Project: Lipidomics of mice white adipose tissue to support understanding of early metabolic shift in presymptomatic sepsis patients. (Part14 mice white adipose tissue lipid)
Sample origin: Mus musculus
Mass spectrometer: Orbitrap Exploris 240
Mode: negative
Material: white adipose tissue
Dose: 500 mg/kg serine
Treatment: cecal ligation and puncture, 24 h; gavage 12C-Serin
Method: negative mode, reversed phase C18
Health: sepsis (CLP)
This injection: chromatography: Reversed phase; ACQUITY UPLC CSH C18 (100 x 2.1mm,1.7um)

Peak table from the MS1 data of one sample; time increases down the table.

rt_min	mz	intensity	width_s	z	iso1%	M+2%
14.06	1085.128	5.8e5	5	1	100	101
14.06	1093.220	4.8e5	5	1	73	53
14.06	1091.221	3.6e5	5	1	106	-
14.06	969.192	3.5e5	5	1	43	19
14.06	1119.236	2.5e5	3	1	87	54
14.06	1144.133	1.8e5	5	1	99	-
14.06	1235.256	1.2e5	3	1	67	-
14.06	616.224	1.0e5	13	-	-	-
14.06	1234.262	9.3e4	4	-	-	-
14.06	697.543	9.3e4	5	1	54	-
14.07	637.589	3.1e5	5	1	47	13
14.07	627.560	1.3e5	4	-	-	-
14.07	654.580	1.1e5	5	1	44	-
14.07	313.968	9.5e4	28	-	-	-
14.08	789.144	2.0e5	4	1	72	55
14.08	1205.262	1.5e5	3	1	118	-
14.08	1208.258	1.3e5	3	-	-	-
14.10	794.387	1.6e5	4	1	59	88
14.10	221.889	1.1e5	12	-	-	-
14.10	242.898	9.6e4	11	-	-	-
14.11	299.866	1.1e5	12	-	-	-
14.12	720.371	3.3e5	4	1	34	-
14.12	303.939	1.4e5	12	-	-	-
14.12	341.049	1.2e5	18	-	-	-
14.13	1119.209	3.4e5	6	-	-	-
14.13	1270.073	1.4e5	4	1	73	65
14.13	494.106	1.1e5	12	1	29	37
14.14	1229.205	2.0e5	5	1	97	96
14.14	1153.194	2.0e5	5	1	86	60
14.14	1152.193	1.5e5	6	-	-	-
14.14	1206.100	1.3e5	4	1	68	42
14.14	219.892	1.3e5	12	-	-	-
14.14	1214.128	1.0e5	5	1	113	99
14.14	1204.099	9.7e4	4	1	102	-
14.14	1268.071	9.0e4	5	1	106	-
14.15	1150.137	3.5e5	4	1	58	55
14.15	1148.142	2.3e5	4	1	100	-
14.15	1098.202	1.3e5	8	-	-	-
14.15	1140.107	1.1e5	3	1	79	83
14.15	1139.240	1.0e5	3	1	92	82
14.15	1162.166	9.4e4	5	1	55	-
14.16	1120.208	1.7e5	5	1	54	18
14.16	1423.177	1.2e5	7	-	-	-
14.17	207.837	3.7e5	12	-	-	-
14.17	205.840	3.3e5	12	-	-	-
14.17	263.889	1.9e5	13	-	-	-
14.17	492.109	1.2e5	12	-	-	-
14.17	297.869	1.2e5	12	-	-	-
14.17	209.834	1.2e5	12	-	-	-
14.17	257.819	9.3e4	12	-	-	-
14.18	1085.129	5.3e5	3	1	93	92
14.18	219.845	3.6e5	14	-	-	-
14.18	261.892	3.2e5	13	-	-	-
14.18	215.868	2.5e5	13	-	-	-
14.18	221.842	2.5e5	14	-	-	-
14.18	229.921	2.1e5	13	-	-	-
14.18	502.138	1.8e5	13	1	28	70
14.18	231.918	1.4e5	12	-	-	-
14.18	271.921	1.2e5	13	-	-	-
14.18	512.166	1.1e5	14	-	-	-
14.18	1179.178	1.1e5	5	-	-	-
14.18	1362.212	9.0e4	5	1	133	-
14.19	1205.261	4.5e5	9	1	107	-
14.20	1265.229	1.1e5	12	1	113	-
14.22	743.139	3.4e5	7	1	70	-
14.23	297.047	6.7e5	3	1	22	12
14.23	224.027	5.9e5	3	-	-	-
14.23	387.097	5.1e5	3	1	31	-
14.23	225.025	4.9e5	3	-	-	-
14.23	1348.326	4.2e5	4	1	109	75
14.23	240.058	3.6e5	3	-	-	-
14.23	203.087	3.2e5	4	-	-	-
14.23	1347.324	3.1e5	4	-	-	-
14.23	241.056	2.7e5	3	-	-	-
14.23	1425.194	2.5e5	3	1	63	71
14.23	1025.252	2.1e5	3	1	79	72
14.23	1438.154	1.6e5	5	1	103	-
14.23	1190.237	1.5e5	7	1	70	50
14.23	1099.272	1.2e5	3	1	93	88
14.23	746.137	1.2e5	6	-	-	-
14.23	201.071	9.7e4	3	-	-	-
14.23	1470.224	9.4e4	3	1	97	-
14.23	504.864	9.3e4	8	-	-	-
14.24	678.604	6.1e5	4	1	45	13
14.24	995.664	1.6e5	5	-	-	-
14.24	203.074	1.5e5	3	-	-	-
14.24	1334.304	1.4e5	3	1	124	-
14.24	1434.319	1.2e5	3	1	138	109
14.25	927.678	4.1e5	5	1	40	16
14.25	1460.198	1.5e5	10	1	117	-
14.25	668.575	1.5e5	4	1	34	-
14.25	695.594	1.0e5	5	-	-	-
14.25	1437.169	9.7e4	4	-	-	-
14.26	849.661	1.2e5	5	-	-	-
14.26	917.649	9.3e4	3	-	-	-
14.27	210.950	1.3e5	14	-	-	-
14.27	996.669	9.5e4	5	-	-	-
14.28	756.372	7.0e5	3	1	42	94
14.28	766.400	7.0e5	3	1	48	72
14.28	753.530	2.8e5	3	1	35	-
14.28	684.547	1.8e5	4	-	-	-
14.28	1294.229	1.3e5	10	1	93	72
14.28	1370.158	9.0e4	20	-	-	-
14.29	1247.219	4.2e5	7	1	123	-
14.29	1157.168	3.8e5	5	1	107	107
14.29	757.504	3.0e5	4	1	44	-
14.29	239.949	2.4e5	12	-	-	-
14.29	1307.185	2.3e5	14	1	120	-
14.29	760.367	2.3e5	3	1	41	-
14.29	776.429	2.0e5	3	1	52	42
14.29	966.196	1.8e5	11	-	-	-
14.29	271.921	1.3e5	13	-	-	-
14.29	493.242	1.2e5	13	-	-	-
14.29	893.156	9.5e4	6	1	71	83
14.29	1293.227	9.0e4	10	-	-	-
14.30	1354.192	1.8e5	9	1	111	78
14.30	872.683	1.4e5	4	1	50	-
14.30	1353.191	1.3e5	12	-	-	-
14.31	1458.205	1.0e5	23	1	122	-
14.32	1268.177	6.8e5	4	1	89	76
14.32	1278.211	5.9e5	4	1	74	50
14.32	1276.212	4.3e5	4	1	102	-
14.32	1257.287	2.8e5	3	1	109	-
14.32	1258.152	1.7e5	4	1	84	90
14.32	1286.245	1.6e5	3	1	96	-
14.32	1369.150	9.7e4	16	-	-	-
14.34	711.559	3.9e5	4	1	54	11
14.34	1266.176	3.9e5	4	1	104	-
14.34	1277.102	1.3e5	6	-	-	-
14.34	710.562	1.0e5	4	-	-	-
14.34	1256.153	9.5e4	4	1	87	-
14.34	743.603	9.1e4	4	-	-	-
14.35	782.387	2.8e5	5	1	46	101
14.35	737.573	2.4e5	3	1	39	-
14.35	792.416	1.8e5	5	1	51	75
14.35	779.546	1.2e5	4	-	-	-
14.35	1397.236	9.0e4	11	-	-	-
14.36	215.868	2.2e5	13	-	-	-
14.36	808.403	2.1e5	4	1	45	103
14.36	818.432	1.2e5	5	1	55	75
14.37	263.889	1.8e5	13	-	-	-
14.37	502.138	1.7e5	13	1	27	-
14.38	1421.174	1.0e5	11	-	-	-
14.39	205.840	2.8e5	7	-	-	-
14.39	229.921	1.9e5	13	-	-	-
14.40	682.591	6.7e5	4	1	63	40
14.40	709.610	5.0e5	3	1	44	11
14.40	207.837	3.1e5	9	-	-	-
14.40	781.508	1.5e5	4	1	54	55
14.40	219.892	1.2e5	7	-	-	-
14.40	221.889	1.1e5	6	-	-	-
14.40	209.834	1.0e5	12	-	-	-
14.41	760.607	2.8e5	3	1	47	-
14.41	771.479	1.9e5	3	1	56	73
14.41	504.135	1.2e5	13	-	-	-
14.41	297.869	1.1e5	8	-	-	-
14.41	492.109	1.1e5	11	1	23	100
14.41	299.866	9.6e4	9	-	-	-
14.41	705.599	9.4e4	3	-	-	-
14.42	219.845	2.8e5	13	-	-	-
14.42	261.892	2.7e5	13	-	-	-
14.42	656.575	2.4e5	3	1	46	38
14.42	1422.175	1.4e5	9	1	99	93
14.42	217.866	1.4e5	13	-	-	-
14.42	303.939	1.3e5	7	-	-	-
14.42	734.591	1.1e5	3	-	-	-
14.44	666.604	6.8e5	4	1	48	12
14.44	856.688	1.0e5	4	1	48	-
14.46	1188.250	1.9e5	4	1	93	64
14.46	1097.201	1.8e5	3	1	89	85
14.46	1187.252	1.4e5	4	-	-	-
14.47	1463.333	6.3e5	3	1	131	-
14.47	224.027	4.7e5	3	-	-	-
14.47	297.047	3.7e5	3	-	-	-
14.47	1494.263	3.5e5	3	1	117	-
14.47	225.025	3.5e5	3	-	-	-
14.47	240.058	2.7e5	3	-	-	-
14.47	1421.344	2.3e5	3	1	123	-
14.47	387.097	2.1e5	3	1	30	-
14.47	241.056	1.8e5	3	-	-	-
14.47	1101.271	1.4e5	3	1	66	-
14.47	1408.325	1.0e5	4	1	139	-
14.47	1175.289	9.8e4	3	-	-	-
14.48	203.087	1.7e5	4	-	-	-
14.48	1099.273	1.3e5	3	-	-	-
14.48	965.195	1.2e5	4	1	90	84
14.48	1294.225	1.2e5	14	-	-	-
14.48	1233.258	1.1e5	5	1	103	-
14.48	1368.150	1.0e5	15	-	-	-
14.48	1297.220	9.0e4	12	-	-	-
14.51	709.609	1.2e5	4	-	-	-
14.53	217.866	1.4e5	12	-	-	-
14.55	303.939	1.4e5	11	-	-	-
14.55	219.892	1.2e5	11	-	-	-
14.55	221.889	1.0e5	11	-	-	-
14.56	1284.195	1.0e5	7	1	115	91
14.57	207.837	2.9e5	11	-	-	-
14.57	205.840	2.8e5	11	-	-	-
14.57	1361.209	1.4e5	7	1	130	-
14.57	492.109	1.1e5	11	1	29	-
14.58	261.892	2.6e5	11	-	-	-
14.58	231.917	1.3e5	11	-	-	-
14.58	209.834	1.1e5	11	-	-	-
14.58	504.135	1.1e5	11	-	-	-
14.59	1159.167	3.5e5	6	1	60	45
14.59	502.138	1.8e5	11	-	-	-
14.59	1312.211	9.9e4	9	-	-	-
14.59	297.869	9.2e4	12	-	-	-
14.60	1157.167	2.8e5	11	1	104	-
14.60	1330.173	2.4e5	4	1	88	-
14.60	1365.202	1.5e5	9	1	64	35
14.61	1340.198	6.8e5	4	1	109	-
14.61	1332.171	4.2e5	4	1	90	85
14.61	1350.231	3.7e5	4	1	122	-
14.61	1331.305	3.1e5	4	1	120	-
14.61	1234.257	2.2e5	4	1	107	64
14.61	1233.256	1.8e5	5	-	-	-
14.61	1360.260	9.9e4	3	-	-	-
14.62	1301.245	9.2e4	7	1	118	-
14.63	748.402	2.3e5	3	1	35	-
14.63	1098.201	1.2e5	6	1	98	66
14.64	263.889	1.7e5	11	-	-	-
14.64	494.106	1.0e5	11	-	-	-
14.64	1097.202	9.1e4	5	-	-	-
14.69	680.620	4.9e5	3	1	50	14
14.69	670.591	1.7e5	4	1	38	29
14.69	1295.224	1.3e5	18	1	96	-
14.69	1293.225	1.2e5	4	-	-	-
14.69	697.610	9.2e4	4	1	49	-
14.70	313.078	6.4e5	4	1	23	11
14.70	1459.336	6.3e5	3	1	131	-
14.70	1486.353	5.0e5	4	1	121	-
14.70	224.027	3.1e5	3	1	7	-
14.70	225.025	2.4e5	3	-	-	-
14.70	297.047	2.3e5	3	1	18	-
14.70	240.059	1.4e5	4	-	-	-
14.70	1174.289	1.0e5	3	1	93	59
14.70	1495.364	8.9e4	3	1	109	96
14.70	241.056	8.9e4	4	-	-	-
14.74	743.139	1.2e5	8	1	71	72
14.76	1298.174	1.3e5	3	1	87	60
14.78	1339.268	1.3e5	10	-	-	-
14.80	794.432	3.3e5	5	1	48	78
14.80	781.562	2.4e5	5	1	44	13
14.80	1398.237	2.1e5	15	1	106	95
14.80	221.842	2.0e5	11	-	-	-
14.80	493.242	1.4e5	9	1	23	-
14.80	712.577	1.2e5	4	-	-	-
14.80	1234.258	1.1e5	6	-	-	-
14.81	784.403	5.8e5	5	1	44	100
14.81	713.574	5.1e5	4	1	38	10
14.81	1397.235	1.5e5	16	-	-	-
14.81	785.535	1.1e5	5	1	52	-
14.81	492.109	1.0e5	9	1	27	98
14.82	261.892	3.0e5	9	-	-	-
14.82	504.135	1.2e5	9	1	36	-
14.82	221.889	9.0e4	11	-	-	-
14.83	502.138	1.8e5	9	-	-	-
14.84	1301.244	9.0e4	5	1	127	-
14.84	1097.201	9.0e4	6	1	101	107
14.85	1187.251	2.3e5	5	1	102	109
14.86	1414.222	5.0e5	3	1	116	-
14.86	1157.167	2.9e5	11	1	100	109
14.86	1406.192	2.4e5	3	1	101	108
14.86	1424.251	2.3e5	3	1	115	-
14.86	1405.326	1.9e5	3	1	130	-
14.86	1404.188	1.5e5	3	1	108	-
14.90	297.047	1.4e5	3	-	-	-
14.90	225.025	1.2e5	3	-	-	-
14.91	224.027	1.5e5	4	-	-	-
14.93	694.635	5.1e5	4	1	46	12
14.93	684.607	1.9e5	4	1	41	34
14.93	711.626	1.4e5	4	1	50	-
14.95	1340.268	9.6e4	17	1	64	48
14.96	492.109	9.9e4	10	-	-	-
14.98	221.889	1.1e5	9	-	-	-
14.98	1337.269	9.5e4	17	1	117	-
14.99	494.106	9.9e4	9	-	-	-
15.00	299.866	1.1e5	9	-	-	-
15.00	242.898	1.0e5	9	-	-	-
15.01	1372.193	9.3e4	3	1	82	73
15.03	209.834	9.9e4	10	-	-	-
15.04	305.936	9.4e4	9	-	-	-
15.09	223.028	7.2e5	5	-	-	-
15.09	1490.238	2.4e5	5	1	78	77
15.09	224.027	9.9e4	4	-	-	-
15.10	1488.237	1.2e5	5	1	106	-
15.18	303.939	1.4e5	11	-	-	-
15.19	305.936	9.9e4	9	1	18	-
15.24	1447.965	3.1e5	5	1	88	47
15.24	1469.947	9.0e4	5	1	91	45
15.28	223.028	5.1e5	5	-	-	-
15.48	1449.980	1.6e5	5	1	80	35
15.85	299.002	1.3e5	80	-	-	-
16.05	303.939	1.1e5	9	-	-	-
16.08	504.135	1.5e5	288	-	-	-
16.11	502.138	2.1e5	331	-	-	-
16.12	494.106	1.2e5	247	-	-	-
16.17	219.845	3.0e5	82	-	-	-
16.17	299.866	1.3e5	79	-	-	-
16.17	297.869	1.2e5	250	-	-	-
16.17	344.885	9.2e4	11	-	-	-
16.17	256.955	9.1e4	11	-	-	-
16.18	205.840	4.4e5	14	-	-	-
16.18	207.837	4.4e5	14	-	-	-
16.18	263.889	2.1e5	258	-	-	-
16.18	219.892	1.9e5	14	-	-	-
16.18	209.834	1.8e5	13	-	-	-
16.18	221.889	1.7e5	50	-	-	-
16.18	231.918	1.4e5	111	-	-	-
16.19	261.892	3.0e5	299	-	-	-
16.19	877.662	1.1e5	11	-	-	-
16.19	308.907	1.1e5	33	-	-	-
16.22	493.242	1.2e5	65	-	-	-
16.34	303.939	1.2e5	10	-	-	-
16.44	229.921	2.3e5	98	-	-	-
16.44	362.941	1.5e5	172	1	21	-
16.45	491.359	1.6e5	13	-	-	-
16.54	242.898	9.2e4	242	-	-	-
16.64	303.939	1.2e5	12	-	-	-
16.64	305.936	9.7e4	11	-	-	-
16.70	271.921	1.3e5	125	-	-	-
16.72	512.166	1.2e5	202	-	-	-
16.89	492.109	1.3e5	246	-	-	-
16.92	919.708	1.0e5	10	-	-	-
17.86	303.939	1.3e5	245	-	-	-
19.07	393.171	1.0e5	188	-	-	-
19.10	379.156	1.0e5	189	-	-	-
19.42	544.185	1.0e5	139	-	-	-
19.80	401.925	1.7e5	146	-	-	-
20.30	323.909	1.2e5	175	-	-	-
20.55	306.919	3.2e5	194	-	-	-
20.60	469.913	1.4e5	118	-	-	-
20.65	265.951	1.9e5	205	-	-	-
20.70	238.932	3.0e5	201	-	-	-
20.76	212.911	1.1e5	184	-	-	-
20.80	313.968	9.2e4	112	-	-	-
20.81	333.938	2.5e5	143	-	-	-
20.84	394.891	1.4e5	3	-	-	-
20.84	326.903	9.8e4	3	-	-	-
20.86	240.929	1.0e5	114	-	-	-
20.90	231.932	2.2e5	224	-	-	-
20.91	367.906	2.3e5	157	-	-	-
20.91	296.890	1.1e5	179	-	-	-
20.94	435.894	1.3e5	116	-	-	-
20.94	204.940	9.6e4	99	-	-	-
20.97	374.906	2.1e5	131	-	-	-
20.97	537.901	1.2e5	108	-	-	-
20.98	299.919	1.3e5	163	-	-	-
20.98	503.881	1.2e5	62	-	-	-
20.99	578.869	3.0e5	34	-	-	-
20.99	510.881	2.6e5	84	-	-	-
20.99	442.894	2.1e5	118	-	-	-
20.99	429.859	1.1e5	11	-	-	-
20.99	308.917	1.1e5	86	-	-	-
20.99	636.827	9.3e4	9	-	-	-
21.00	215.868	2.8e5	8	-	-	-
21.00	217.866	1.7e5	4	-	-	-
21.00	714.842	1.7e5	11	-	-	-
21.00	352.912	1.2e5	9	-	-	-
21.00	379.931	1.1e5	6	-	-	-
21.00	624.803	1.0e5	9	-	-	-
21.00	673.874	9.9e4	78	-	-	-
21.00	556.874	9.7e4	5	-	-	-
21.00	624.861	9.6e4	5	-	-	-
21.00	580.866	9.5e4	8	-	-	-
21.01	371.901	5.2e5	8	-	-	-
21.01	439.888	4.3e5	7	-	-	-
21.01	507.876	3.0e5	8	-	-	-
21.01	711.837	3.0e5	6	-	-	-
21.01	643.850	2.8e5	8	-	-	-
21.01	575.863	2.5e5	7	-	-	-
21.01	646.856	1.9e5	41	-	-	-
21.01	847.813	1.5e5	7	-	-	-
21.01	605.888	1.3e5	105	-	-	-
21.01	850.819	1.3e5	5	-	-	-
21.01	556.816	1.2e5	8	-	-	-
21.01	915.799	1.1e5	5	-	-	-
21.01	659.825	1.1e5	6	-	-	-
21.01	983.786	1.1e5	3	1	81	-
21.01	977.769	1.0e5	5	-	-	-
21.01	809.848	9.9e4	5	-	-	-
21.01	906.841	9.2e4	7	-	-	-
21.02	792.860	4.2e5	6	1	14	-
21.02	430.928	3.9e5	7	1	30	10
21.02	634.890	3.7e5	6	1	20	18
21.02	203.087	3.4e5	7	-	-	-
21.02	860.848	2.6e5	5	1	19	-
21.02	343.994	2.4e5	12	-	-	-
21.02	770.865	2.2e5	5	1	39	28
21.02	838.853	1.8e5	5	-	-	-
21.02	779.824	1.8e5	7	-	-	-
21.02	782.830	1.7e5	5	-	-	-
21.02	944.809	1.5e5	5	1	32	-
21.02	757.832	1.5e5	7	1	46	-
21.02	488.828	1.5e5	10	-	-	-
21.02	894.805	1.3e5	5	-	-	-
21.02	795.797	1.3e5	4	-	-	-
21.02	996.822	1.2e5	4	-	-	-
21.02	203.074	1.2e5	5	-	-	-
